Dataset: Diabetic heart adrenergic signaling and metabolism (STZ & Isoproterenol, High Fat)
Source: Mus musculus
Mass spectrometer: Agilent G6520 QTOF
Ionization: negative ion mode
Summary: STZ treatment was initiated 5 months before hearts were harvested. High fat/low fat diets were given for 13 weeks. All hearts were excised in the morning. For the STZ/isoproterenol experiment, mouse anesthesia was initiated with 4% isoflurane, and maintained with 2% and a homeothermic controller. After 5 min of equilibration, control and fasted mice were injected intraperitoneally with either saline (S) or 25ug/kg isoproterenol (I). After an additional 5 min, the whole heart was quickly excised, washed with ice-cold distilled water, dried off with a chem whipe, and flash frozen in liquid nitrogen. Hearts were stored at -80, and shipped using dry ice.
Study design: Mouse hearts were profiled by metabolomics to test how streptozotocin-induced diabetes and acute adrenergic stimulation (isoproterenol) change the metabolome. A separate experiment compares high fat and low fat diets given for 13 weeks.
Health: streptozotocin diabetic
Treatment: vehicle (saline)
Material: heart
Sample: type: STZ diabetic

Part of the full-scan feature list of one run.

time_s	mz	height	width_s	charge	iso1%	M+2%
145	269.199	6.2e3	7	-	-	-
145	976.534	5.1e3	4	1	55	31
145	1004.562	5.1e3	6	1	58	31
146	554.322	2.8e5	6	1	28	-
146	480.289	4.7e4	8	1	30	6
146	435.232	1.7e4	7	1	24	-
146	267.183	1.2e4	7	1	19	-
146	568.338	1.1e4	5	1	31	-
146	494.304	1.0e4	8	1	30	-
146	1077.659	8.4e3	6	1	58	39
146	540.315	7.1e3	5	-	-	-
146	470.292	5.3e3	7	-	-	-
147	582.354	3.1e5	7	1	31	-
147	584.338	8.4e4	8	1	29	7
147	556.304	8.1e4	7	1	28	-
147	508.319	5.0e4	8	1	29	7
147	409.218	3.9e4	8	1	23	5
147	522.334	1.0e4	9	1	28	-
147	932.563	9.2e3	7	1	56	17
147	464.271	6.9e3	7	1	31	-
147	533.280	6.7e3	11	-	-	-
147	960.593	6.5e3	7	1	51	18
147	152.986	5.4e3	8	-	-	-
148	558.309	9.1e4	11	1	28	32
148	437.248	5.0e4	9	1	23	5
148	463.263	1.2e4	9	-	-	-
148	241.168	6.7e3	8	1	18	-
148	1053.626	6.4e3	8	1	61	54
148	1081.654	4.9e3	7	1	56	52
149	239.152	7.3e3	7	1	21	-
149	618.317	4.8e3	6	-	-	-
152	111.012	3.8e4	14	1	6	-
157	498.909	1.3e4	5	1	10	-
164	489.257	6.6e3	8	1	41	-
166	279.025	3.8e4	27	1	13	35
169	243.049	2.3e4	28	1	14	-
173	524.258	4.5e5	11	1	29	9
173	582.214	2.0e4	12	1	33	41
173	327.217	1.5e4	11	1	27	-
173	1049.527	1.0e4	9	1	65	33
174	473.262	8.2e3	9	1	42	11
175	421.209	2.7e5	8	1	22	8
176	500.258	7.4e4	12	1	28	9
176	460.264	1.1e4	12	1	29	-
177	462.279	3.1e4	12	1	27	-
177	351.205	6.0e3	7	1	17	-
177	395.232	5.2e3	9	1	19	-
177	121.022	4.9e3	10	-	-	-
178	321.195	1.0e4	7	1	19	-
179	368.960	3.4e4	7	1	8	-
179	337.190	1.5e4	8	1	21	-
179	307.180	1.4e4	8	1	16	-
179	412.949	5.2e3	7	-	-	-
180	476.259	4.0e4	14	1	28	-
180	436.265	3.4e4	13	1	27	6
180	381.217	1.2e4	9	1	21	12
180	425.238	6.9e3	9	1	22	-
181	478.274	4.8e4	13	1	27	-
182	293.165	5.8e4	8	1	17	7
182	367.204	6.5e3	10	1	23	18
183	480.290	1.2e5	15	1	26	5
183	452.259	5.2e4	13	1	24	5
183	464.294	2.8e4	15	-	-	-
183	323.175	7.6e3	9	1	19	-
183	538.244	6.9e3	16	1	29	42
185	309.160	3.1e4	8	1	18	-
185	353.186	2.3e4	8	1	22	8
185	397.209	1.3e4	10	1	26	8
186	279.149	2.7e4	9	1	17	6
186	441.234	8.0e3	9	1	19	-
186	285.099	5.1e3	7	1	24	-
186	485.260	4.9e3	10	1	36	-
189	349.189	6.4e3	9	1	23	-
190	265.135	1.3e5	8	1	14	6
190	465.286	7.0e4	10	1	31	10
190	339.184	6.0e4	10	1	23	8
191	865.474	1.4e4	12	1	61	-
192	134.039	1.1e4	34	-	-	-
193	287.147	6.9e3	43	-	-	-
194	325.169	2.4e5	9	1	20	6
194	239.056	5.6e3	7	-	-	-
195	207.127	1.1e4	10	1	18	-
195	183.001	9.7e3	15	1	20	8
195	251.119	9.3e3	8	1	14	-
197	841.476	5.0e3	13	-	-	-
198	791.493	4.8e3	11	-	-	-
199	311.154	2.6e5	10	1	18	6
201	434.219	4.8e3	11	1	34	-
203	390.251	4.9e4	11	1	26	7
205	297.139	8.8e4	10	1	18	7
205	817.473	3.9e4	12	1	50	-
205	243.057	5.3e3	11	1	15	-
206	388.234	1.3e4	12	1	24	-
208	386.220	3.0e4	11	1	23	-
208	407.278	8.3e3	12	1	37	-
209	362.221	1.0e4	12	-	-	-
209	242.066	5.7e3	41	-	-	-
210	979.983	1.2e5	90	1	23	-
211	405.139	6.1e3	60	1	33	16
213	157.027	7.9e3	28	-	-	-
215	793.482	6.3e3	20	1	47	-
215	222.086	5.0e3	57	-	-	-
216	355.248	3.7e4	12	1	25	-
216	209.074	5.6e3	12	1	12	-
217	860.513	5.0e3	32	1	57	-
218	888.544	5.2e4	28	1	57	45
218	357.263	2.8e4	13	1	27	-
218	865.505	2.7e4	44	-	-	-
219	867.502	1.1e4	57	-	-	-
220	814.506	8.7e3	48	1	50	-
221	864.502	5.0e4	44	-	-	-
221	363.194	2.4e4	17	1	27	-
221	359.278	6.1e3	15	1	30	-
222	866.502	2.4e4	47	-	-	-
223	327.218	3.6e6	15	1	24	-
224	507.276	4.3e4	15	1	31	-
224	333.260	1.5e4	15	-	-	-
224	509.289	1.5e4	16	1	31	-
224	1156.755	1.4e4	13	1	84	74
224	365.199	1.3e4	18	1	27	28
225	331.248	2.4e5	14	1	21	-
225	325.200	5.4e3	16	-	-	-
225	385.177	4.8e3	13	-	-	-
226	329.233	1.5e6	16	1	24	-
226	285.241	5.4e3	13	-	-	-
228	130.079	1.0e5	37	1	8	-
228	769.474	4.8e4	20	1	46	15
229	317.231	5.5e3	13	1	27	-
230	310.136	6.9e3	37	-	-	-
230	315.217	1.6e4	15	1	22	-
230	335.279	7.5e3	15	-	-	-
231	303.219	1.4e6	15	1	22	-
231	305.233	3.1e5	14	1	20	-
232	307.249	1.5e5	15	1	21	-
232	483.276	1.6e4	15	1	30	-
232	1132.754	6.2e3	16	1	78	58
234	301.203	2.9e5	16	1	21	-
234	309.265	1.3e5	16	1	23	-
236	295.249	2.1e4	16	1	23	-
236	819.488	1.2e4	23	1	53	-
236	293.234	8.6e3	15	1	25	-
236	339.191	5.5e3	18	-	-	-
239	281.234	3.8e6	17	1	21	-
239	377.216	4.8e3	18	1	33	-
241	279.365	7.9e5	17	1	20	-
241	583.446	5.4e3	14	1	44	-
242	1108.757	4.2e4	15	1	74	58
242	461.291	1.7e4	17	-	-	-
242	337.295	1.4e4	18	-	-	-
242	375.205	9.1e3	16	1	28	-
242	618.453	7.3e3	21	-	-	-
242	361.219	6.2e3	21	1	25	-
243	279.220	1.2e7	18	1	23	-
243	283.251	1.1e6	17	1	20	2
243	459.277	5.9e4	15	1	29	-
243	581.432	9.4e3	12	1	42	-
243	1086.768	7.3e3	15	1	46	-
243	216.024	5.8e3	74	-	-	-
243	271.218	5.3e3	11	-	-	-
244	774.516	1.0e5	22	1	51	14
244	766.511	9.8e4	22	1	46	13
244	179.046	4.2e4	24	-	-	-
244	817.479	6.7e3	18	1	55	-
244	315.196	6.4e3	8	1	27	-
245	792.523	6.2e3	24	-	-	-
246	269.235	7.6e4	14	1	19	-
246	267.219	2.7e4	14	1	20	-
246	1084.757	1.7e4	14	1	67	-
247	277.204	8.0e5	12	1	19	-
247	1060.756	5.9e3	12	1	74	39
248	275.188	1.8e4	12	1	21	-
248	311.280	1.6e4	21	1	25	-
248	351.206	6.5e3	10	1	28	-
249	255.220	3.5e6	11	1	19	2
249	265.204	8.0e3	10	1	26	-
249	1176.196	8.0e3	11	1	45	12
249	435.278	7.5e3	10	1	30	-
250	841.509	5.9e3	27	-	-	-
251	253.204	2.2e5	10	1	17	-
251	172.981	2.2e4	8	1	7	5
252	321.029	2.1e4	8	1	16	-
252	89.019	9.4e3	43	-	-	-
253	251.189	1.5e5	9	1	17	-
253	241.205	1.1e5	11	1	18	-
253	343.212	1.3e4	17	1	31	-
254	295.214	5.4e4	12	1	22	-
254	249.173	3.2e4	13	1	20	-
254	239.189	7.2e3	10	1	19	-
255	181.061	5.9e3	74	-	-	-
255	271.101	4.9e3	12	1	19	-
256	113.017	1.2e4	70	-	-	-
257	296.121	2.3e4	32	1	18	-
257	555.251	7.9e3	14	1	33	-
258	215.021	7.3e4	75	-	-	-
258	217.019	2.6e4	75	-	-	-
259	227.190	1.6e5	13	1	16	2
259	319.212	1.2e4	16	1	25	-
259	247.158	5.1e3	12	1	25	-
260	293.198	1.1e4	23	-	-	-
261	269.202	9.0e3	15	-	-	-
